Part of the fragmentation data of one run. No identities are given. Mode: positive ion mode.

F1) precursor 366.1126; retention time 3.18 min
364.3239 72, 364.2941 49, 364.2565 66, 359.2458 316, 347.3104 328, 341.2369 999, 338.3423 171, 329.2966 468, 327.2877 41, 323.2306 98, 255.2563 73, 254.2502 41, 253.2574 47, 88.1131 222

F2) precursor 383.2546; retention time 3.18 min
383.2540 463, 369.2878 999, 366.2696 30, 359.2466 179, 347.3049 67, 341.2361 755, 329.2965 76, 323.2284 132

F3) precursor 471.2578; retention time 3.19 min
471.2554 950, 437.1960 192, 413.2658 999, 369.2895 35, 341.2375 38, 301.1400 48

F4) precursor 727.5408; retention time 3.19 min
727.5300 149, 667.5189 999, 607.4964 122, 545.3807 455, 471.2552 296, 443.2675 226, 437.1946 36, 413.2660 180, 383.2491 64, 341.2316 69, 327.2201 74

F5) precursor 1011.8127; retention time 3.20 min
1011.8068 313, 727.5388 111, 667.5170 999, 607.4964 79, 545.3760 185, 471.2555 114, 443.2660 174, 413.2661 66, 383.2488 44, 345.2338 38, 341.2368 64, 327.2202 97

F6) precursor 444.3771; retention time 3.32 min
444.3797 999, 427.3778 117, 427.3412 71, 426.3467 31, 409.3678 83, 395.3492 36, 395.3186 50, 384.2565 35, 377.3452 41, 360.2535 64, 342.2416 181, 341.2356 55, 203.1299 38, 59.0629 290

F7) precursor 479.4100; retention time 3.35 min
338.3432 999, 338.2201 97, 321.3183 123, 303.3062 63, 298.3105 109, 256.2685 42, 89.1171 139, 88.1132 610, 59.0621 39

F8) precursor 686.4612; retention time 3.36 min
686.4680 73, 479.3920 375, 479.3335 80, 391.2845 999, 338.3413 306, 279.1597 452, 205.0845 130, 167.0330 129, 149.0234 525

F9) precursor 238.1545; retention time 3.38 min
238.1548 118, 205.9891 55, 205.1563 37, 205.0108 37, 149.0233 999, 121.0313 70, 87.0502 71, 84.0809 105, 59.0567 98, 59.0481 87

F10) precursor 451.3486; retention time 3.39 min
451.3455 155, 403.3379 226, 403.2345 45, 403.1870 35, 385.3309 999, 366.3407 43, 366.2637 304, 317.1104 117, 284.2958 561, 279.0960 65, 267.2581 39, 60.0829 35, 60.0645 91, 59.0626 268

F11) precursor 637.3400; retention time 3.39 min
581.2878 108, 581.2583 155, 525.1879 53, 451.4168 56, 451.3720 84, 451.3448 120, 403.3435 214, 403.2296 50, 393.0750 46, 385.3325 999, 366.2608 310, 353.1834 59, 284.2947 482, 165.0280 40

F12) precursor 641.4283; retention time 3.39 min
637.4464 37, 637.3191 999, 581.2518 75, 451.3737 37, 451.3323 50, 403.3506 45, 385.3308 181, 363.2547 31, 353.1892 46, 284.2953 98, 219.1739 302

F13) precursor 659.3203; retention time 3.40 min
654.3347 203, 637.3138 999, 581.2483 75, 525.1826 30

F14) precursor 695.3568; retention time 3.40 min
695.3658 760, 691.4205 168, 659.3007 335, 654.3389 177, 637.3128 999, 581.2515 83, 580.5305 38, 413.2643 764, 301.1421 257, 59.0626 96

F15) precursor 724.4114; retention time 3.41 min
695.5321 31, 695.3659 999, 691.4241 129, 659.2916 203, 654.3313 153, 637.3167 704, 581.2630 54, 580.5402 117, 413.2657 383, 301.1373 127, 88.1132 65

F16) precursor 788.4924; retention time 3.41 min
788.4966 528, 724.5101 60, 724.4307 776, 695.3705 999, 691.4103 72, 659.3188 110, 659.2852 153, 654.3346 139, 637.3150 855, 581.2895 38, 580.5399 115, 413.2643 512, 301.1411 98, 59.0626 78

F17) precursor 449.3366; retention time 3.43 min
449.3391 394, 425.3262 308, 413.2690 999, 391.2888 61, 301.1408 53, 59.0633 891

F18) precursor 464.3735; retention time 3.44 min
449.3413 475, 425.3257 259, 413.2641 999, 391.2852 48, 301.1444 45, 74.0978 87

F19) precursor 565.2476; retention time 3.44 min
565.2530 152, 509.1818 64, 478.4469 54, 478.3893 999, 464.3939 31, 464.3719 94, 453.1071 50, 449.3405 548, 449.2846 49, 425.3294 362, 413.3027 34, 413.2664 948, 301.1438 53

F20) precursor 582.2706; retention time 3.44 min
565.4626 52, 565.3306 65, 565.2469 899, 509.1812 261, 478.3897 935, 478.3424 53, 464.3778 145, 449.3387 565, 425.3247 345, 413.2635 999, 279.1269 40, 279.1109 39, 223.0514 119, 215.1443 58

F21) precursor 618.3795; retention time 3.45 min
618.3809 303, 582.4556 200, 582.2721 120, 565.4114 111, 565.2487 999, 509.1893 426, 478.3891 862, 449.3346 372, 425.3221 237, 413.2710 733, 297.1279 75, 279.1172 151, 223.0541 183, 88.1124 260

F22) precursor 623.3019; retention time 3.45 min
623.3095 535, 618.3817 819, 582.4723 98, 582.2895 117, 582.2651 105, 565.3677 154, 565.2783 193, 565.2429 999, 509.1871 456, 478.3863 749, 449.3431 411, 425.3220 239, 413.2692 699, 59.0629 194

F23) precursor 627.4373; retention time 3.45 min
623.4230 160, 623.3013 819, 618.5062 142, 618.3729 391, 582.4777 172, 565.4117 130, 565.2474 999, 509.1889 366, 478.3904 729, 449.3413 231, 449.3180 126, 425.3166 116, 413.2646 622, 59.0631 170

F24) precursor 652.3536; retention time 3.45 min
652.3552 272, 627.4982 232, 627.4520 331, 627.4272 359, 623.3145 215, 623.2989 581, 618.3744 621, 565.2536 999, 509.1933 673, 478.4269 200, 478.3886 829, 449.3625 273, 449.3276 283, 413.2662 648

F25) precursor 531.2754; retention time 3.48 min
531.2714 999, 411.1778 53, 399.3164 77, 399.2492 85, 397.2016 89, 307.1167 41, 299.1619 24, 263.1284 44, 243.1031 29, 235.1454 37, 135.0827 15, 133.0647 167, 119.0855 507

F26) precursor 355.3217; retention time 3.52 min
350.3431 999, 350.2574 34, 338.3414 453, 333.2949 53, 321.3181 99, 313.3309 47, 313.2725 46, 313.1913 36, 313.1454 93, 205.0872 63, 149.0229 164

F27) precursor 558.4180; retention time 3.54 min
558.4263 384, 541.3916 64, 540.4284 999, 540.3436 67, 523.4019 687, 380.2771 87, 350.3386 82, 338.3449 99, 271.1169 285, 253.1089 181, 235.0937 109, 211.0957 70, 191.1066 279, 165.0913 116

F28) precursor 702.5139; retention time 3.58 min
702.5149 384, 694.5438 238, 694.4955 40, 694.4531 41, 694.4200 65, 694.3375 87, 579.5369 999, 424.3447 38, 423.3511 41, 371.3168 48, 371.2032 41, 366.2643 154, 338.3414 143, 177.0892 112

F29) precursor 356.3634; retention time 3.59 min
356.3603 125, 343.2832 56, 343.1890 42, 339.3415 174, 302.1456 87, 301.1391 43, 298.3131 49, 249.1849 36, 163.0751 56, 59.0620 999

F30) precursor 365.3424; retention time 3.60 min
356.3635 522, 356.3051 137, 356.2531 243, 343.3362 149, 339.3529 344, 339.3332 999, 320.3008 207, 302.1466 373, 298.3083 220, 249.1860 142, 227.1185 158, 149.0209 180, 109.1000 339, 59.0651 180

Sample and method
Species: Mus musculus
Material: retinal tissue
Genotype: wild type
Time: 1 year old
Dataset: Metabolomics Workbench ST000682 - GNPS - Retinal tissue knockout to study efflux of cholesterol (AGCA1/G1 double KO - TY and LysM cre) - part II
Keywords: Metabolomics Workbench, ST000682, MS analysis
